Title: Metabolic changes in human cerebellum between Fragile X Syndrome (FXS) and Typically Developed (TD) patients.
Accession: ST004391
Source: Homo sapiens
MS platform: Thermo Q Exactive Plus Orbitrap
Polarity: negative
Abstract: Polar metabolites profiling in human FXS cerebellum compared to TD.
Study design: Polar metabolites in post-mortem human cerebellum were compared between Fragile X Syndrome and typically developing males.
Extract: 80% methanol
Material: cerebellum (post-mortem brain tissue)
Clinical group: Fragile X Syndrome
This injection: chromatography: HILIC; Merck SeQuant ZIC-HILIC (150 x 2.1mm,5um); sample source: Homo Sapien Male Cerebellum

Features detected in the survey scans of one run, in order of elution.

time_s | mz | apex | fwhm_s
218 | 213.149 | 2.6e4 | 63
218 | 160.062 | 2.4e4 | 7
218 | 139.050 | 2.4e4 | 10
218 | 243.100 | 2.2e4 | 4
218 | 242.104 | 2.2e4 | 3
218 | 169.086 | 2.1e4 | 9
218 | 178.061 | 2.1e4 | 7
218 | 224.094 | 2.1e4 | 6
218 | 110.043 | 2.0e4 | 18
218 | 185.046 | 2.0e4 | 6
218 | 226.109 | 2.0e4 | 11
219 | 115.050 | 2.8e4 | 16
219 | 97.028 | 2.8e4 | 18
219 | 99.007 | 2.0e4 | 9
219 | 133.065 | 2.0e4 | 10
221 | 84.008 | 1.8e5 | 6
221 | 110.975 | 3.3e4 | 22
221 | 152.071 | 2.3e4 | 35
222 | 91.029 | 1.6e5 | 7
222 | 152.046 | 4.9e4 | 18
222 | 410.162 | 2.5e4 | 129
225 | 120.065 | 9.2e4 | 108
225 | 251.104 | 4.1e4 | 38
225 | 106.917 | 2.4e4 | 41
226 | 177.022 | 7.5e4 | 18
228 | 87.044 | 1.4e5 | 47
228 | 255.089 | 2.0e4 | 17
229 | 192.033 | 7.1e4 | 21
231 | 409.167 | 2.0e4 | 119
231 | 116.923 | 1.9e4 | 9
232 | 210.078 | 4.8e4 | 7
232 | 225.089 | 4.4e4 | 4
232 | 190.073 | 3.4e4 | 12
232 | 173.117 | 2.8e4 | 29
232 | 138.019 | 2.3e4 | 37
232 | 214.898 | 2.1e4 | 61
232 | 156.066 | 2.0e4 | 25
232 | 99.044 | 2.0e4 | 29
232 | 214.071 | 2.0e4 | 9
232 | 239.105 | 2.0e4 | 7
232 | 226.073 | 1.9e4 | 4
234 | 212.002 | 1.5e5 | 12
237 | 131.035 | 8.4e4 | 6
237 | 150.066 | 7.4e4 | 9
237 | 105.045 | 6.4e4 | 15
237 | 227.140 | 4.0e4 | 35
238 | 122.966 | 2.8e4 | 86
238 | 95.979 | 2.2e4 | 16
240 | 122.024 | 2.2e4 | 45
241 | 155.070 | 2.8e4 | 16
242 | 103.998 | 9.3e4 | 352
242 | 120.065 | 7.4e4 | 13
242 | 252.088 | 3.6e4 | 14
242 | 917.983 | 3.0e4 | 10
242 | 107.049 | 2.7e4 | 18
242 | 200.173 | 2.5e4 | 23
242 | 150.001 | 2.0e4 | 7
244 | 287.034 | 2.6e4 | 22
244 | 108.019 | 2.2e4 | 6
245 | 186.114 | 2.4e4 | 35
247 | 278.115 | 3.4e4 | 25
247 | 136.996 | 3.2e4 | 28
248 | 267.146 | 4.0e4 | 22
248 | 156.920 | 2.8e4 | 37
248 | 251.032 | 2.4e4 | 41
250 | 144.110 | 2.7e4 | 142
251 | 147.067 | 1.4e5 | 9
251 | 138.066 | 1.1e5 | 6
251 | 198.078 | 1.0e5 | 10
251 | 177.077 | 1.0e5 | 9
251 | 146.071 | 9.8e4 | 9
251 | 108.019 | 9.5e4 | 9
251 | 202.073 | 9.1e4 | 6
251 | 173.046 | 8.3e4 | 6
251 | 184.062 | 7.0e4 | 10
251 | 200.093 | 6.8e4 | 4
251 | 225.089 | 6.6e4 | 3
251 | 165.077 | 6.3e4 | 9
251 | 216.089 | 5.7e4 | 9
251 | 161.082 | 5.6e4 | 9
251 | 116.024 | 5.3e4 | 9
251 | 152.046 | 5.2e4 | 9
251 | 183.067 | 5.2e4 | 6
251 | 119.024 | 5.0e4 | 9
251 | 191.093 | 4.6e4 | 9
251 | 108.055 | 4.3e4 | 6
251 | 164.082 | 4.2e4 | 9
251 | 228.089 | 3.5e4 | 4
251 | 98.035 | 3.4e4 | 6
251 | 188.093 | 3.4e4 | 7
251 | 243.100 | 3.4e4 | 7
251 | 237.090 | 3.2e4 | 6
251 | 224.094 | 3.1e4 | 4
251 | 255.099 | 3.1e4 | 11
251 | 201.088 | 3.0e4 | 6
251 | 252.100 | 3.0e4 | 4
251 | 127.050 | 2.9e4 | 10
251 | 100.003 | 2.9e4 | 9
251 | 115.050 | 2.8e4 | 31
251 | 239.105 | 2.8e4 | 6
